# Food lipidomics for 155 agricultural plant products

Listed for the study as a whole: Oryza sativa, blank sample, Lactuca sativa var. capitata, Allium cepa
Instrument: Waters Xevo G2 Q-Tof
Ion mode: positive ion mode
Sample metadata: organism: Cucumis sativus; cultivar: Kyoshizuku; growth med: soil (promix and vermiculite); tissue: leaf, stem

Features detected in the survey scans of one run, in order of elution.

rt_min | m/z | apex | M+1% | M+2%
7.60 | 595.491 | 1.5e3 | - | -
7.60 | 170.130 | 1.2e3 | - | -
7.60 | 413.318 | 8.2e2 | - | -
7.60 | 673.484 | 6.6e2 | - | -
7.60 | 757.550 | 5.7e2 | - | -
7.60 | 267.217 | 4.5e2 | - | -
7.62 | 190.959 | 1.4e3 | - | -
7.62 | 391.336 | 1.4e3 | - | -
7.62 | 595.459 | 1.3e3 | - | -
7.62 | 188.958 | 1.2e3 | - | -
7.62 | 766.689 | 1.1e3 | - | -
7.62 | 579.420 | 8.4e2 | - | -
7.62 | 540.443 | 8.3e2 | - | -
7.62 | 643.431 | 7.9e2 | - | -
7.62 | 711.481 | 6.9e2 | - | -
7.62 | 268.220 | 6.4e2 | - | -
7.62 | 129.102 | 6.2e2 | - | -
7.62 | 392.288 | 5.1e2 | - | -
7.62 | 717.440 | 3.6e2 | - | -
7.63 | 149.932 | 1.6e3 | - | -
7.63 | 754.692 | 1.5e3 | - | -
7.63 | 457.384 | 1.2e3 | - | -
7.63 | 597.435 | 1.2e3 | 43 | -
7.63 | 149.024 | 1.1e3 | - | -
7.63 | 780.559 | 7.9e2 | - | -
7.63 | 269.228 | 6.9e2 | - | -
7.63 | 555.455 | 6.4e2 | - | -
7.63 | 335.275 | 5.8e2 | - | -
7.63 | 695.461 | 5.5e2 | - | -
7.63 | 630.595 | 5.3e2 | - | -
7.63 | 1544.241 | 4.6e2 | - | -
7.63 | 137.135 | 4.0e2 | - | -
7.63 | 685.471 | 3.5e2 | - | -
7.64 | 764.632 | 1.5e3 | 72 | -
7.64 | 551.425 | 1.4e3 | 35 | -
7.64 | 596.492 | 1.2e3 | - | -
7.64 | 544.505 | 7.8e2 | - | -
7.64 | 671.466 | 6.6e2 | - | -
7.64 | 596.442 | 4.5e2 | - | -
7.64 | 915.539 | 4.0e2 | - | -
7.64 | 767.659 | 3.9e2 | - | -
7.64 | 908.518 | 3.8e2 | - | -
7.64 | 538.381 | 3.7e2 | - | -
7.64 | 333.257 | 3.5e2 | - | -
7.67 | 893.564 | 8.3e2 | - | -
7.67 | 890.056 | 7.8e2 | - | -
7.67 | 916.547 | 6.6e2 | - | -
7.67 | 183.152 | 5.2e2 | - | -
7.67 | 536.331 | 5.1e2 | - | -
7.67 | 793.720 | 4.2e2 | - | -
7.70 | 939.791 | 1.8e3 | 50 | -
7.70 | 710.481 | 1.2e3 | - | -
7.70 | 792.699 | 8.1e2 | - | -
7.70 | 952.780 | 8.1e2 | - | -
7.70 | 925.795 | 7.5e2 | - | -
7.70 | 597.479 | 5.8e2 | - | -
7.70 | 889.540 | 5.8e2 | - | -
7.70 | 199.170 | 4.8e2 | - | -
7.70 | 870.637 | 4.6e2 | - | -
7.70 | 125.106 | 4.4e2 | - | -
7.70 | 171.151 | 4.2e2 | - | -
7.74 | 938.755 | 1.2e3 | - | -
7.74 | 894.540 | 8.8e2 | - | -
7.74 | 759.558 | 5.6e2 | - | -
7.76 | 1010.846 | 1.3e3 | - | -
7.76 | 908.761 | 8.2e2 | - | -
7.76 | 924.729 | 4.6e2 | - | -
7.76 | 1025.834 | 4.4e2 | - | -
7.78 | 856.736 | 1.6e3 | - | -
7.78 | 693.432 | 5.1e2 | - | -
7.78 | 952.763 | 4.7e2 | - | -
7.78 | 139.123 | 4.4e2 | - | -
7.78 | 694.448 | 3.6e2 | - | -
7.80 | 818.724 | 1.7e3 | 61 | -
7.80 | 1008.850 | 7.4e2 | - | -
7.80 | 715.503 | 7.0e2 | - | -
7.80 | 924.567 | 5.2e2 | - | -
7.80 | 922.569 | 5.1e2 | - | -
7.84 | 893.538 | 1.4e3 | - | -
7.84 | 890.045 | 1.1e3 | - | -
7.84 | 796.684 | 7.9e2 | - | -
7.84 | 779.535 | 5.2e2 | - | -
7.84 | 171.145 | 5.2e2 | - | -
7.84 | 788.603 | 5.1e2 | - | -
7.84 | 1053.868 | 5.0e2 | - | -
7.84 | 811.688 | 4.9e2 | - | -
7.84 | 942.821 | 4.5e2 | - | -
7.84 | 573.489 | 3.5e2 | - | -
7.87 | 191.104 | 1.1e3 | - | -
7.87 | 259.239 | 1.0e3 | - | -
7.87 | 873.582 | 7.5e2 | - | -
7.87 | 837.687 | 7.2e2 | - | -
7.87 | 190.960 | 6.6e2 | - | -
7.87 | 695.469 | 5.5e2 | - | -
7.87 | 770.724 | 4.0e2 | - | -
7.87 | 752.618 | 4.0e2 | - | -
7.91 | 409.385 | 1.2e3 | - | -
7.91 | 710.475 | 1.1e3 | - | -
7.91 | 1036.866 | 1.1e3 | - | -
7.91 | 395.291 | 7.2e2 | - | -
7.91 | 747.607 | 6.9e2 | - | -
7.91 | 780.578 | 4.3e2 | - | -
7.93 | 806.728 | 7.5e2 | - | -
7.93 | 890.543 | 7.1e2 | 43 | -
7.93 | 898.531 | 7.0e2 | - | -
7.93 | 552.433 | 4.1e2 | - | -
7.96 | 884.769 | 1.6e3 | 61 | -
7.96 | 1037.870 | 1.5e3 | 36 | -
7.96 | 941.798 | 1.4e3 | - | -
7.96 | 891.689 | 1.2e3 | - | -
7.96 | 782.558 | 3.7e2 | - | -
7.99 | 884.759 | 1.6e3 | 55 | -
7.99 | 944.818 | 1.1e3 | - | -
7.99 | 926.774 | 1.1e3 | - | -
7.99 | 914.773 | 6.4e2 | - | -
7.99 | 573.479 | 3.9e2 | - | -
8.01 | 794.725 | 1.4e3 | 58 | 31
8.01 | 940.816 | 9.4e2 | - | -
8.01 | 693.458 | 6.5e2 | - | -
8.01 | 900.047 | 5.6e2 | - | -
8.01 | 917.711 | 4.1e2 | - | -
8.03 | 918.703 | 4.2e2 | - | -
8.03 | 832.763 | 4.1e2 | - | -
8.03 | 833.737 | 3.8e2 | - | -
8.05 | 902.717 | 7.2e2 | - | -
8.05 | 899.046 | 5.5e2 | - | -
8.05 | 693.419 | 4.1e2 | - | -
8.06 | 756.543 | 1.0e3 | - | -
8.06 | 1013.858 | 6.3e2 | 32 | -
8.06 | 1128.314 | 5.2e2 | - | -
8.06 | 551.429 | 4.4e2 | - | -
8.06 | 824.773 | 4.0e2 | - | -
8.08 | 924.830 | 5.0e2 | - | -
8.08 | 114.090 | 4.6e2 | - | -
8.08 | 968.848 | 4.2e2 | - | -
8.09 | 641.584 | 1.6e3 | - | -
8.09 | 901.711 | 1.2e3 | - | -
8.09 | 128.106 | 7.9e2 | - | -
8.09 | 149.025 | 6.4e2 | - | -
8.09 | 705.627 | 5.7e2 | - | -
8.09 | 862.791 | 4.6e2 | - | -
8.09 | 850.781 | 4.0e2 | - | -
8.09 | 822.724 | 3.9e2 | - | -
8.11 | 700.657 | 1.7e3 | - | -
8.11 | 699.640 | 1.4e3 | - | -
8.11 | 714.508 | 7.3e2 | - | -
8.11 | 852.784 | 3.5e2 | - | -
8.12 | 821.730 | 1.2e3 | - | -
8.12 | 1012.841 | 1.1e3 | - | -
8.12 | 671.457 | 9.3e2 | - | -
8.12 | 190.957 | 7.6e2 | - | -
8.12 | 910.763 | 6.5e2 | - | -
8.12 | 774.688 | 4.8e2 | - | -
8.12 | 338.342 | 4.1e2 | - | -
8.13 | 821.750 | 8.2e2 | 41 | -
8.13 | 149.020 | 7.3e2 | - | -
8.13 | 125.108 | 6.2e2 | - | -
8.13 | 1027.861 | 6.1e2 | - | -
8.13 | 941.815 | 5.4e2 | - | -
8.14 | 820.734 | 1.3e3 | - | -
8.14 | 712.497 | 7.9e2 | - | -
8.14 | 170.135 | 6.8e2 | - | -
8.14 | 952.791 | 6.5e2 | - | -
8.14 | 963.808 | 4.5e2 | - | -
8.14 | 719.680 | 3.9e2 | - | -
8.15 | 783.713 | 8.8e2 | - | -
8.15 | 926.805 | 6.0e2 | - | -
8.15 | 190.959 | 5.9e2 | - | -
8.15 | 772.521 | 4.9e2 | - | -
8.15 | 862.764 | 4.0e2 | - | -
8.16 | 1068.350 | 7.2e2 | - | -
8.16 | 885.760 | 7.2e2 | - | -
8.16 | 757.549 | 7.1e2 | - | -
8.16 | 410.391 | 6.8e2 | - | -
8.16 | 795.720 | 5.9e2 | - | -
8.16 | 129.103 | 5.5e2 | - | -
8.16 | 895.546 | 5.1e2 | - | -
8.16 | 1037.863 | 4.3e2 | - | -
8.16 | 811.761 | 4.1e2 | - | -
8.16 | 772.685 | 3.8e2 | 54 | -
8.17 | 1069.355 | 9.0e2 | - | -
8.17 | 695.457 | 6.7e2 | - | -
8.17 | 689.490 | 6.1e2 | - | -
8.17 | 171.150 | 4.9e2 | - | -
8.17 | 778.550 | 4.9e2 | - | -
8.17 | 768.666 | 3.9e2 | - | -
8.17 | 1071.344 | 3.8e2 | - | -
8.17 | 966.836 | 1.6e3 | - | -
8.17 | 188.955 | 8.4e2 | - | -
8.17 | 151.123 | 6.9e2 | - | -
8.17 | 717.443 | 6.4e2 | - | -
8.17 | 758.577 | 6.3e2 | - | -
8.17 | 773.525 | 5.9e2 | - | -
8.17 | 710.673 | 5.3e2 | - | -
8.17 | 795.618 | 4.7e2 | - | -
8.17 | 575.507 | 3.9e2 | - | -
8.17 | 1091.808 | 3.8e2 | - | -
8.18 | 712.489 | 1.6e3 | - | -
8.18 | 794.718 | 1.1e3 | - | -
8.18 | 756.554 | 9.9e2 | - | -
